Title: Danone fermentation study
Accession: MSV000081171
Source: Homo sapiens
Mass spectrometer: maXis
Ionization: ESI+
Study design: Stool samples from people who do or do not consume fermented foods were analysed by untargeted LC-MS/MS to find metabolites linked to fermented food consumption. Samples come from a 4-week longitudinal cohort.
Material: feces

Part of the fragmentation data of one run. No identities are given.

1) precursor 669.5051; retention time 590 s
81.0310[8]
203.1261[7]
385.2325[69]
386.2342[10]
417.2612[12]
418.2620[7]
648.1104[8]
648.4448[20]
648.7714[14]
662.3118[8]
666.5767[16]
666.7770[14]
667.1115[23]
667.4531[34]
667.5072[7]
667.5718[11]
667.7875[35]
669.5083[100]

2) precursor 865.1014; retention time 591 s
157.1224[11]
215.1626[7]
233.1737[6]
287.1913[11]
331.2299[7]
397.2729[7]
583.4485[5]
584.3663[5]
758.0333[7]
817.4838[7]
860.9102[14]
861.2512[15]
861.6122[18]
862.1319[21]
862.6237[16]
863.1283[13]
863.5696[16]
865.1019[100]

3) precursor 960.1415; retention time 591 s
87.0444[8]
117.0919[3]
175.1344[3]
505.3350[4]
563.3788[5]
621.4225[4]
679.4623[6]
737.5003[4]
795.5469[4]
796.5428[3]
911.6309[3]
936.6393[6]
937.1386[6]
937.6494[4]
957.1682[21]
957.6710[26]
958.1838[46]
960.1435[100]

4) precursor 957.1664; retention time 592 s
87.0442[48]
99.0813[20]
157.1200[16]
447.2949[17]
505.3314[14]
563.3784[36]
621.4160[34]
679.4647[36]
737.5076[26]
795.5476[27]
853.5861[22]
911.6321[14]
936.6455[21]
937.1454[33]
937.6382[26]
954.6879[29]
955.1837[21]
957.1632[100]

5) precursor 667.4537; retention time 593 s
87.0462[6]
117.0923[4]
175.1323[4]
244.1686[3]
286.8617[4]
385.2408[5]
438.2859[4]
447.2974[5]
561.3607[4]
563.3754[6]
621.4240[4]
648.4440[5]
648.7940[5]
663.4787[4]
664.4874[4]
665.1334[8]
665.5689[18]
667.4560[100]

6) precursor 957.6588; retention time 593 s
87.0439[44]
99.0815[15]
505.3338[16]
563.3837[24]
621.4099[21]
679.4586[23]
737.4957[16]
795.5419[31]
853.5912[18]
911.6275[13]
936.6353[30]
937.1366[35]
953.6657[12]
954.6942[26]
955.1957[18]
955.6747[24]
955.7258[27]
957.6631[100]

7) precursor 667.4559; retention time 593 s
117.0899[4]
175.1326[5]
215.1443[8]
244.1691[6]
247.8339[5]
306.2085[4]
325.2214[4]
331.2240[5]
365.1351[6]
409.2708[4]
438.2855[4]
467.3080[4]
648.1129[4]
648.4355[4]
665.4593[6]
665.5686[12]
665.7959[5]
667.4567[100]

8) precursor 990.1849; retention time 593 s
81.0311[3]
87.0442[7]
175.1272[3]
337.1029[3]
505.3322[3]
679.4580[3]
737.5038[5]
853.5714[3]
960.1622[4]
960.6562[7]
962.1707[3]
986.1964[6]
986.6736[4]
987.2127[14]
987.7037[19]
988.2086[20]
988.6722[54]
990.1933[100]

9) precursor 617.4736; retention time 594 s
101.0741[8]
291.1508[7]
301.1765[12]
333.1606[8]
333.2030[100]
334.2079[29]
337.1069[10]
416.9422[6]
482.2845[6]
493.3030[6]
573.3678[9]
587.4528[6]
614.4011[7]
614.4459[6]
615.4155[10]
615.4849[22]
615.5721[11]
617.4719[80]

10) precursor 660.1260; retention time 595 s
115.0745[26]
117.0910[36]
175.1371[25]
186.1236[27]
273.1839[30]
373.2331[35]
380.2457[28]
389.2580[28]
438.2882[29]
447.2913[35]
496.3287[26]
505.3328[34]
656.5081[30]
657.4305[47]
657.4644[53]
657.5118[43]
657.7726[100]
658.1223[42]

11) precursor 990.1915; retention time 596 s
87.0428[2]
175.1324[2]
389.2553[2]
447.2943[2]
563.3795[2]
621.4253[2]
679.4647[3]
737.5078[2]
853.5951[2]
911.6317[2]
985.7225[2]
986.1931[2]
986.7121[4]
987.2101[15]
987.7093[16]
988.2119[10]
988.6777[24]
990.1907[100]

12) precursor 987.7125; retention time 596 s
81.0309[10]
87.0438[14]
115.0748[11]
175.1295[13]
503.3181[10]
505.3290[15]
621.4216[17]
679.4679[18]
737.5150[20]
738.5024[14]
795.5447[14]
796.5502[12]
853.5868[18]
911.6115[12]
983.6719[12]
984.7119[11]
986.1964[22]
987.7131[100]

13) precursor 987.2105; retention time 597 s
81.0322[20]
87.0412[14]
117.0903[18]
175.1338[11]
233.1762[17]
447.2930[26]
563.3749[13]
621.4144[28]
622.4183[16]
679.4582[16]
680.4694[18]
737.5031[26]
795.5405[14]
853.5868[23]
969.6707[13]
984.7248[17]
985.2383[20]
987.2113[100]

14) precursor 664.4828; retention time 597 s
87.0438[35]
117.0911[61]
175.1334[54]
247.8305[77]
248.1634[42]
267.1781[48]
306.2059[40]
325.2195[35]
380.2444[37]
389.2520[100]
409.2660[54]
438.2887[33]
447.2936[82]
496.3278[50]
505.3343[75]
563.3770[95]
621.4186[51]
661.4728[76]

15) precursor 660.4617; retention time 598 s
81.0307[75]
117.0902[76]
175.1329[77]
186.1239[57]
215.1463[74]
233.1767[56]
244.1660[56]
247.8289[70]
389.2643[59]
409.2721[53]
438.2871[58]
447.2918[62]
467.3073[61]
505.3331[65]
554.3792[63]
657.4392[100]
657.7836[70]
658.1110[68]

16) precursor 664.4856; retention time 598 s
99.0799[60]
117.0904[63]
157.1225[64]
186.1208[69]
215.1464[48]
244.1652[89]
247.8313[63]
305.8718[71]
325.2209[72]
371.2425[44]
389.2461[49]
409.2715[51]
438.2869[68]
447.2964[59]
467.3087[50]
505.3386[78]
563.3807[66]
621.4194[100]

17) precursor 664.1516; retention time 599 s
99.0793[39]
117.0910[79]
175.1332[52]
186.1240[62]
244.1675[46]
247.8280[39]
267.1768[47]
286.8599[42]
305.8734[57]
306.2060[39]
325.2183[38]
389.2530[59]
409.2685[59]
447.2928[100]
467.3098[59]
505.3372[66]
563.3786[50]
621.4208[73]

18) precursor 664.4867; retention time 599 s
81.0305[56]
117.0899[78]
175.1330[59]
186.1253[68]
215.1452[51]
233.1761[60]
247.8292[50]
267.1778[56]
305.8705[52]
380.2499[50]
389.2497[100]
409.2685[62]
438.2908[85]
447.2933[86]
467.3073[52]
505.3323[72]
563.3721[61]
621.4200[70]

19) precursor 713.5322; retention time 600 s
289.1126[5]
401.2299[100]
402.2332[16]
403.2407[7]
429.2717[9]
489.2992[6]
503.3256[5]
667.7982[6]
668.1219[10]
709.5942[10]
710.2395[8]
710.5021[10]
710.5934[21]
710.8026[14]
711.1478[16]
711.4279[6]
711.5282[14]
713.5313[86]

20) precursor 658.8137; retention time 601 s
81.0313[74]
117.0904[100]
175.1344[56]
215.1475[40]
244.1680[33]
247.8325[56]
267.1772[42]
371.2393[33]
380.2487[53]
380.7445[27]
389.2521[69]
409.2688[39]
409.7703[26]
438.2812[44]
447.2933[42]
467.3124[28]
505.3404[28]
621.4211[27]

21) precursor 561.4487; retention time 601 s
121.1016[2]
226.9498[5]
249.1457[47]
250.1470[10]
282.2766[4]
309.3279[3]
310.3079[7]
337.1025[4]
449.4450[2]
515.3177[3]
515.3489[3]
519.3136[2]
559.2973[3]
559.3829[49]
559.4631[5]
559.5146[43]
559.8651[3]
561.4485[100]

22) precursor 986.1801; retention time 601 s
87.0439[53]
117.0905[29]
175.1319[31]
389.2609[33]
505.3394[51]
563.3784[60]
621.4200[61]
679.4641[93]
680.4698[37]
737.5039[80]
738.5051[28]
795.5469[55]
853.5854[47]
911.6195[31]
965.6628[40]
966.1595[45]
983.6979[50]
986.1834[100]

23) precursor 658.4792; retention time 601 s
81.0301[43]
87.0423[45]
99.0793[59]
117.0915[89]
157.1209[50]
175.1326[57]
186.1252[44]
233.1756[48]
247.8304[93]
248.1660[54]
267.1781[46]
273.1837[48]
313.1999[46]
317.1727[64]
409.2697[77]
447.2932[100]
467.3156[54]
505.3330[41]

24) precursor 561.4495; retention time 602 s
90.9741[5]
113.1295[2]
226.9607[4]
249.1484[44]
250.1519[9]
267.1565[3]
282.2762[2]
310.3089[3]
337.1051[7]
337.1440[2]
473.3822[2]
514.8027[2]
516.3320[3]
537.3590[2]
559.3802[56]
559.5143[42]
559.8742[3]
561.4498[100]

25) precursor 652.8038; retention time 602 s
115.0773[6]
117.0913[5]
166.1295[4]
175.1342[4]
215.1535[7]
233.1713[3]
244.1685[3]
273.1952[4]
317.1699[7]
337.1059[100]
338.1109[16]
401.2732[3]

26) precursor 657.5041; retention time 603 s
81.0297[42]
101.0941[31]
117.0902[64]
175.1340[30]
215.1492[28]
247.8311[34]
267.1772[29]
317.1714[84]
331.2157[31]
380.2421[32]
389.2523[50]
409.2702[33]
438.2900[41]
447.2870[48]
467.3109[33]
496.3323[37]
563.3765[42]
657.5082[100]

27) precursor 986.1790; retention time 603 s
87.0432[49]
99.0805[44]
175.1338[33]
389.2559[26]
447.2987[29]
505.3365[43]
563.3801[50]
621.4254[56]
679.4551[43]
680.4620[42]
737.4998[42]
795.5515[41]
853.5873[55]
911.6265[25]
965.6774[26]
966.1622[46]
966.6686[36]
986.1821[100]

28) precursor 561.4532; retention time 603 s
158.9636[5]
217.1186[5]
249.1471[44]
250.1474[14]
261.1132[5]
282.2833[8]
310.3072[8]
313.8500[5]
337.1198[5]
410.0293[5]
458.2871[5]
471.3915[5]
559.3157[5]
559.3801[100]
559.4584[6]
559.5175[70]
559.8586[10]
561.4467[77]

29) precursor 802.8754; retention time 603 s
87.0435[19]
101.0685[23]
203.1303[13]
215.1519[11]
251.2187[11]
487.3126[8]
639.5140[10]
783.5405[13]
799.1904[9]
799.4824[10]
799.5801[25]
799.6174[28]
800.5528[59]
800.6375[13]
800.8897[56]
801.1181[11]
801.2247[42]
802.8755[100]

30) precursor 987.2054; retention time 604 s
87.0431[14]
117.0906[7]
505.3390[8]
563.3738[8]
621.4195[12]
622.4220[7]
679.4625[8]
680.4641[6]
737.5031[13]
738.5051[6]
795.5488[14]
853.5777[12]
911.6265[6]
965.6669[8]
966.1496[8]
984.7286[8]
985.2399[10]
987.2072[100]

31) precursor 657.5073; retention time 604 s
81.0299[35]
117.0919[63]
175.1343[39]
186.1253[28]
215.1466[41]
267.1742[36]
317.1716[57]
351.2234[27]
371.2453[27]
380.2476[44]
409.2685[45]
438.2914[47]
447.2888[36]
467.3076[37]
505.3409[31]
563.3707[46]
654.5140[29]
657.5072[100]

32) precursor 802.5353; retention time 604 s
81.0306[6]
87.0438[18]
117.0902[9]
203.1297[7]
315.1957[9]
337.1047[6]
515.3446[8]
783.5441[10]
798.6198[9]
799.2488[10]
799.5800[14]
799.6321[15]
799.7481[7]
800.5526[19]
800.5770[24]
800.6238[11]
800.8901[41]
802.5388[100]

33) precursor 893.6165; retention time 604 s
157.1291[11]
215.1613[6]
226.9514[10]
233.1705[9]
261.1466[6]
316.2002[5]
337.1000[8]
463.2595[5]
608.3486[5]
643.4545[5]
724.5620[5]
889.6122[7]
890.3912[5]
890.7150[5]
891.1560[15]
891.5369[8]
891.6478[26]
893.6239[100]

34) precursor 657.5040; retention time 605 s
81.0312[34]
99.0799[21]
117.0907[29]
157.1032[24]
175.1365[27]
186.1236[17]
233.1710[23]
247.8302[44]
267.1826[24]
317.1711[87]
389.2518[40]
409.2700[36]
447.2905[43]
467.3122[19]
505.3347[26]
525.8527[18]
621.4149[17]
657.5042[100]

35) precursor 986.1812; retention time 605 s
87.0440[49]
99.0803[27]
117.0896[37]
157.1207[26]
389.2556[26]
505.3317[43]
563.3737[25]
621.4175[53]
679.4542[54]
737.4990[49]
738.5124[20]
795.5463[50]
853.5767[40]
912.6281[26]
965.6591[24]
966.1566[39]
966.6588[21]
986.1865[100]

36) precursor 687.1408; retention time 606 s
81.0303[9]
87.0427[8]
115.0736[10]
273.1894[8]
331.2053[10]
371.2362[9]
403.2393[10]
618.5801[12]
621.4166[9]
667.4517[35]
667.7945[18]
668.1229[20]
679.4631[19]
684.5648[12]
684.8109[8]
685.1490[14]
685.4401[70]
687.1331[100]

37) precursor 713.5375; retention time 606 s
319.1562[4]
337.1157[4]
399.2120[9]
401.2303[100]
402.2352[17]
403.2437[10]
429.3047[5]
525.3499[5]
667.4507[5]
709.5601[5]
710.4844[6]
710.5895[17]
710.8092[16]
711.1451[17]
711.5032[24]
711.5654[13]
711.8214[4]
713.5310[80]

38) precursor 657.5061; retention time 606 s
157.1215[24]
244.1676[23]
273.1892[19]
317.1709[95]
380.2447[22]
401.2558[21]
409.2692[33]
438.2859[26]
447.2898[40]
467.3059[25]
496.3203[19]
505.3386[27]
525.3479[28]
621.4114[21]
654.5170[22]
655.5024[21]
655.5396[20]
657.5078[100]

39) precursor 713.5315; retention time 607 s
117.0921[8]
337.1112[8]
399.2118[8]
401.2314[100]
402.2368[31]
417.2526[8]
427.2452[9]
429.2591[9]
429.3012[8]
667.7944[9]
709.7607[8]
710.6088[30]
710.7968[21]
711.1492[31]
711.4769[28]
711.5470[35]
711.8024[9]
713.5287[82]

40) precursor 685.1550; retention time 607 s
81.0318[43]
117.0921[36]
175.1341[32]
186.1250[40]
228.1514[34]
233.1770[33]
273.1841[39]
286.1949[36]
338.1093[32]
389.2471[47]
401.2246[30]
403.2525[74]
621.4279[41]
667.4597[48]
679.4497[40]
680.1454[34]
682.5696[37]
683.5176[100]

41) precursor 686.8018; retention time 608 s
87.0435[6]
117.0907[5]
157.1237[4]
233.1782[6]
267.1740[3]
305.8731[5]
325.2133[5]
503.3253[4]
505.3369[6]
525.8546[4]
667.7977[5]
668.1588[5]
683.4584[4]
683.5054[6]
684.4775[4]
684.8134[4]
685.1419[8]
686.8007[100]

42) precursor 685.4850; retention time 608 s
87.0433[33]
101.0969[48]
117.0908[100]
197.1193[32]
206.1459[32]
215.1444[45]
244.1609[55]
247.8284[39]
305.8691[42]
313.2007[31]
325.2247[39]
447.2860[48]
561.3673[32]
668.4638[27]
679.4617[31]
681.5829[27]
683.5092[51]
683.5712[31]

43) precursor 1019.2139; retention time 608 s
87.0443[9]
175.1342[10]
387.2343[4]
563.3886[6]
622.4429[5]
821.5631[4]
889.5548[5]
990.1835[14]
990.6923[4]
990.7282[5]
995.1582[4]
1015.7297[12]
1016.2196[12]
1016.7386[27]
1017.1794[5]
1017.2452[8]
1017.6966[62]
1019.2104[100]

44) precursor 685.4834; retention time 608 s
81.0335[36]
87.0430[44]
117.0901[74]
175.1330[38]
186.1235[53]
244.1678[32]
267.1797[46]
331.2206[39]
447.2970[67]
467.3034[33]
563.3746[52]
621.4305[50]
667.7980[54]
679.4627[62]
682.7881[37]
683.4490[56]
683.5159[66]
685.4932[100]

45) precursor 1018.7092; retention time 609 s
87.0413[5]
117.0916[3]
175.1337[4]
505.3329[3]
563.3832[3]
679.4530[3]
737.5041[2]
795.5365[5]
796.5557[2]
853.5785[3]
854.5889[2]
969.6627[3]
1014.9338[3]
1015.2064[4]
1015.7152[8]
1016.2223[9]
1016.7343[7]
1018.7048[100]

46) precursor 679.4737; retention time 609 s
81.0280[4]
117.0900[6]
186.1238[7]
337.1031[34]
338.1083[14]
365.1350[100]
366.1389[32]
438.2858[4]
496.3216[4]
675.9542[4]
676.1210[4]
676.5134[5]
676.7878[15]
677.1257[23]
677.4117[23]
677.4600[15]
677.5181[4]
677.7877[10]

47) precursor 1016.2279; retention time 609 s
87.0457[21]
115.0746[19]
175.1334[20]
200.1239[41]
255.1440[19]
365.1362[18]
545.3788[23]
563.3705[38]
735.4863[20]
793.5286[18]
795.5463[23]
853.5811[20]
931.1359[29]
1012.7089[30]
1013.7029[31]
1013.9362[19]
1014.0552[18]
1016.2307[100]

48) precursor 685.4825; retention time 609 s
87.0422[52]
117.0907[85]
157.1212[29]
175.1328[38]
247.8293[31]
273.1897[32]
302.2055[42]
305.8712[51]
429.2937[31]
438.2866[34]
467.3019[43]
496.3356[35]
563.3768[38]
621.4172[62]
677.4440[32]
679.4581[40]
683.5264[91]
685.4777[100]

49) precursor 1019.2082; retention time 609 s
87.0415[2]
117.0872[2]
563.3730[3]
679.4642[2]
737.4971[3]
795.5349[3]
853.6010[2]
987.8102[2]
989.6895[2]
990.1933[2]
1015.2056[5]
1015.7187[10]
1016.2175[16]
1016.7283[15]
1017.2419[10]
1017.5186[2]
1017.6871[54]
1019.2071[100]

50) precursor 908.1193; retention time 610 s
99.0809[11]
157.1248[16]
193.1545[8]
212.1258[8]
233.1097[9]
495.3324[9]
528.3643[11]
533.3197[9]
547.4339[8]
667.4753[9]
802.5826[9]
863.5657[19]
885.1158[19]
905.1415[34]
905.6397[46]
906.1443[39]
906.5718[10]
908.1140[100]

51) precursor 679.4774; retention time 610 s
117.0913[9]
175.1299[6]
186.1227[6]
247.8276[4]
248.1723[5]
337.1045[50]
338.1149[6]
365.1347[100]
366.1372[17]
395.2563[5]
447.2885[6]
505.3322[5]
621.4088[4]
631.4032[4]
676.7871[14]
677.1229[16]
677.4078[29]
677.4584[18]

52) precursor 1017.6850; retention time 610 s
87.0435[9]
117.0895[6]
563.3670[9]
621.4260[6]
679.4606[4]
737.5081[4]
795.5376[4]
853.5849[8]
911.6280[5]
994.6891[4]
995.1586[7]
995.6919[5]
1013.7434[8]
1014.6872[4]
1014.7490[4]
1015.2045[18]
1015.7111[24]
1017.6842[100]

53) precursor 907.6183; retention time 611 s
87.0423[4]
115.0605[5]
325.2261[5]
443.3188[4]
599.4343[5]
775.6316[5]
864.5773[4]
884.6067[12]
885.1114[10]
887.1052[6]
903.1287[10]
903.6171[17]
904.6196[16]
905.0366[6]
905.1263[25]
905.6317[29]
905.7476[8]
907.6110[100]

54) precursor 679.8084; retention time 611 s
81.0311[7]
87.0430[13]
117.0919[14]
175.1333[10]
233.1744[11]
247.8281[7]
302.2100[8]
337.1049[41]
338.1057[9]
365.1351[100]
366.1397[25]
389.2520[7]
467.3099[7]
505.3340[8]
676.7919[14]
677.1194[18]
677.4092[35]
677.5212[7]

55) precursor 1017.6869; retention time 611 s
87.0432[8]
233.1739[6]
447.2914[5]
505.3450[6]
563.3863[6]
621.4187[5]
679.4684[7]
737.5083[5]
795.5417[6]
853.5995[4]
995.1659[6]
995.6722[6]
1013.7449[4]
1014.7683[5]
1015.1442[6]
1015.2081[19]
1015.7107[17]
1017.6872[100]

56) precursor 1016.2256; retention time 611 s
81.0318[17]
87.0436[37]
99.0827[38]
157.1026[20]
175.1360[20]
371.2406[17]
447.2919[18]
563.3766[25]
621.4136[20]
679.4686[31]
737.5027[24]
795.5501[18]
852.7007[17]
994.6787[31]
995.1886[33]
995.6717[23]
1013.7360[25]
1016.2233[100]

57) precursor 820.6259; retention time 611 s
157.1246[7]
255.7879[5]
327.2511[6]
338.1072[5]
366.1334[5]
394.2667[5]
404.3619[7]
537.3518[8]
653.5090[8]
653.5510[5]
705.0079[5]
816.5821[7]
816.6335[10]
816.8337[5]
817.0625[7]
818.0705[6]
818.5781[13]
820.6274[100]

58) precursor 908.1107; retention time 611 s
87.0455[6]
175.1315[6]
195.0994[6]
233.1720[7]
438.2784[6]
701.5137[6]
814.1536[6]
863.5841[6]
885.1066[9]
885.6151[6]
903.6289[9]
904.1157[7]
904.6191[8]
904.6792[6]
905.1406[23]
905.6505[40]
906.1597[7]
908.1221[100]

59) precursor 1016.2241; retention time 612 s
81.0301[6]
87.0437[14]
313.1970[6]
447.2932[8]
563.3786[7]
621.4092[9]
737.4958[12]
795.5310[6]
853.5906[13]
912.6257[6]
994.6685[6]
995.1788[10]
995.6699[7]
1012.7238[9]
1013.2241[8]
1013.7318[12]
1014.2489[9]
1016.2202[100]

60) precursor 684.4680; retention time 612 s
87.0452[58]
117.0903[78]
157.1245[57]
175.1311[57]
186.1234[69]
215.1463[51]
233.1762[55]
267.1765[100]
305.8707[75]
363.9166[54]
389.2534[67]
409.2655[56]
438.2868[68]
447.2943[82]
505.3415[59]
563.3824[71]
679.4700[96]
684.4610[63]

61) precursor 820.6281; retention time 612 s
337.1070[4]
363.2167[4]
618.4583[7]
653.5110[17]
654.5160[18]
749.5895[6]
764.1849[6]
802.5583[6]
802.8732[4]
804.2369[4]
816.5496[10]
817.0652[6]
817.5156[4]
817.5949[10]
817.8764[9]
818.5901[9]
818.6334[7]
820.6261[100]

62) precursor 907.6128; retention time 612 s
87.0456[15]
99.0785[12]
120.0891[5]
157.1048[5]
157.1242[10]
471.2887[5]
597.4244[6]
627.3959[5]
687.1287[6]
735.4553[5]
864.5646[5]
884.6112[9]
885.5975[6]
903.6349[10]
904.1221[7]
905.1428[28]
905.6304[24]
907.6162[100]

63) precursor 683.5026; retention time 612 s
87.0441[51]
99.0798[50]
117.0917[74]
186.1226[79]
267.1770[62]
305.8711[69]
331.2141[45]
363.9185[43]
365.1353[52]
366.1389[100]
371.2371[46]
380.2474[43]
389.2535[76]
409.2688[52]
447.2926[84]
563.3752[49]
621.4149[58]
679.4653[83]

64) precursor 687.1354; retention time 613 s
81.0302[2]
99.0792[2]
117.0891[3]
175.1327[3]
186.1248[2]
389.2530[2]
409.2699[3]
438.2910[3]
447.2942[3]
563.3730[3]
621.4167[2]
679.4694[3]
680.4680[3]
684.8044[2]
685.1524[5]
685.4397[5]
685.4781[7]
687.1371[100]

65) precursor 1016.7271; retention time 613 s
87.0432[34]
117.0906[17]
157.1244[16]
447.3012[14]
505.3303[13]
563.3760[11]
621.4138[18]
737.5037[26]
738.4970[13]
796.5474[11]
853.5767[30]
994.6716[23]
995.1891[16]
995.6926[11]
1013.2244[15]
1014.2500[13]
1015.2032[88]
1016.7275[100]

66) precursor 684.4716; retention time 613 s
81.0312[43]
87.0434[100]
117.0893[82]
175.1323[64]
186.1229[65]
247.8272[64]
267.1769[62]
286.8600[52]
305.8730[56]
389.2544[52]
438.2852[44]
447.2959[90]
467.3069[53]
496.3318[73]
563.3703[77]
621.4123[82]
679.4548[100]
684.4658[71]

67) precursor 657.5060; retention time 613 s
193.1094[4]
215.1478[5]
273.1855[4]
313.1970[6]
317.1723[79]
318.1737[13]
319.1755[5]
338.1005[4]
345.2035[5]
373.2344[5]
375.2462[5]
401.2640[5]
402.2643[4]
654.4216[5]
654.5300[10]
655.4283[7]
655.5165[11]
657.5095[100]

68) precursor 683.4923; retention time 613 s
81.0298[60]
99.0811[60]
117.0901[89]
175.1327[79]
186.1228[67]
247.8324[73]
267.1762[63]
302.2101[59]
305.8735[100]
365.1341[68]
389.2472[58]
409.2652[88]
438.2878[72]
447.2910[87]
467.3098[96]
563.3735[85]
621.4243[64]
679.4581[78]

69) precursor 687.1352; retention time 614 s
81.0303[3]
87.0439[2]
99.0792[2]
117.0900[3]
175.1342[2]
186.1249[3]
233.1750[3]
247.8290[2]
305.8693[3]
389.2542[3]
447.2942[3]
679.4607[3]
684.4598[2]
684.8055[2]
685.1487[6]
685.4346[9]
685.4774[8]
687.1357[100]

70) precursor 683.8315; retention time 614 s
87.0428[65]
99.0784[47]
157.1218[51]
175.1321[62]
186.1235[49]
267.1771[54]
306.2064[44]
389.2513[61]
409.2682[46]
438.2884[53]
447.2893[100]
467.3109[55]
496.3270[45]
505.3330[55]
525.3481[45]
563.3788[57]
621.4161[75]
679.4565[94]

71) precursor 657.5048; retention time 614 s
165.1053[7]
317.1700[50]
318.1845[7]
339.1143[8]
343.2240[7]
345.2115[10]
371.1978[7]
371.2497[10]
401.2664[6]
403.2437[6]
653.5188[6]
654.5361[19]
654.9234[9]
655.3090[5]
655.4442[7]
655.4869[16]
655.5197[18]
657.5035[100]

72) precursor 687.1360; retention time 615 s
87.0430[2]
99.0807[2]
117.0917[2]
186.1237[2]
247.8300[3]
267.1768[2]
305.8730[2]
389.2518[2]
409.2666[2]
438.2849[2]
447.2924[2]
467.3102[2]
505.3351[2]
679.4641[4]
684.7974[2]
685.1467[5]
685.4341[59]
687.1356[100]

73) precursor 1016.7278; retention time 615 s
87.0435[30]
99.0814[16]
117.0894[11]
175.1322[15]
447.2956[12]
563.3773[12]
621.4243[10]
679.4579[16]
737.5047[27]
795.5426[15]
853.5877[23]
995.1705[14]
995.6776[12]
1013.7331[18]
1014.2576[11]
1014.7466[11]
1015.2070[63]
1016.7294[100]

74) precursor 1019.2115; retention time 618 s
447.2947[2]
505.3349[1]
563.3781[1]
621.4199[2]
679.4576[2]
680.4666[1]
737.5037[3]
795.5496[2]
853.5733[2]
911.6317[2]
995.1756[2]
1015.2070[2]
1015.7050[4]
1016.2261[10]
1016.7368[11]
1017.2321[8]
1017.6833[16]
1019.2085[100]
